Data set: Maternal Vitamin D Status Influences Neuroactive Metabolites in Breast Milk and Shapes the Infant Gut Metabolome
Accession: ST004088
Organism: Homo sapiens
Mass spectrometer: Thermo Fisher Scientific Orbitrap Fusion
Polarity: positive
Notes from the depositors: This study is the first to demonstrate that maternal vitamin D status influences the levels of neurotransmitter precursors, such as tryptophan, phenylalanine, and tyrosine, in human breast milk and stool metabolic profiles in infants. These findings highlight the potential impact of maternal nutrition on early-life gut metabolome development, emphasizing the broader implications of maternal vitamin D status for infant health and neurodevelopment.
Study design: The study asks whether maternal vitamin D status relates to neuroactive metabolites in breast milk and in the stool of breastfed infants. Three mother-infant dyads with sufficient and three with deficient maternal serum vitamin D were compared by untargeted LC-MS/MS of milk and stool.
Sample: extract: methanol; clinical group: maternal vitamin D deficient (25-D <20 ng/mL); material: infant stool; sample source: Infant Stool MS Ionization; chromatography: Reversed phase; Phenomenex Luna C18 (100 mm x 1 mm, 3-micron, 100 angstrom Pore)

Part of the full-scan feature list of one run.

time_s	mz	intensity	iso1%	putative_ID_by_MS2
125	635.2378	3.1e5	18
125	471.1701	3.0e5	21
125	368.1549	2.8e5	18	C14H26NO10+
125	444.2070	2.3e5	22
125	163.0601	2.3e5	-
125	506.2072	2.2e5	24
125	229.1546	1.9e5	11
126	138.0913	1.3e6	8	C8H12NO+
126	351.1759	1.1e6	16	C14H27N2O8+
126	189.1233	5.8e5	9
126	409.1812	3.1e5	18	C16H29N2O10+
126	195.1128	2.8e5	10
126	408.1972	2.4e5	20
126	121.0647	6.1e6	7	C8H9O+
126	212.1392	1.8e6	11	C10H18N3O2+
126	159.1491	1.2e6	9	C8H19N2O+
126	168.1131	9.1e5	9	C8H13N3O [M+H]+
126	230.1862	7.8e5	12
126	130.0862	6.5e5	-
126	217.1182	4.6e5	9	C9H17N2O4+
126	383.1479	2.4e5	-
128	527.1365	3.2e5	21
129	205.0472	1.9e5	-
130	178.0761	1.9e5	-
131	116.0706	4.3e6	-	C5H10NO2+
134	150.0582	1.1e6	5	Methionine, C5H11NO2S [M+H]+
134	133.0318	3.5e5	-
134	191.0775	2.1e5	-
137	295.0956	8.8e5	11
144	287.1237	2.2e5	14	C12H19N2O6+
149	274.0918	1.1e6	12	C11H16NO7+
149	348.0690	3.2e5	-	C11H19KNO9+
150	310.1127	5.0e6	11	C11H20NO9+
150	292.1023	1.2e6	11	C11H18NO8+
170	180.0655	1.9e5	-	C9H10NO3+
174	150.0583	1.1e6	5	Methionine, C5H11NO2S [M+H]+
174	133.0318	3.5e5	5
175	124.0393	1.4e6	-
177	121.0648	2.2e6	-
177	212.1393	2.8e5	-	C10H18N3O2+
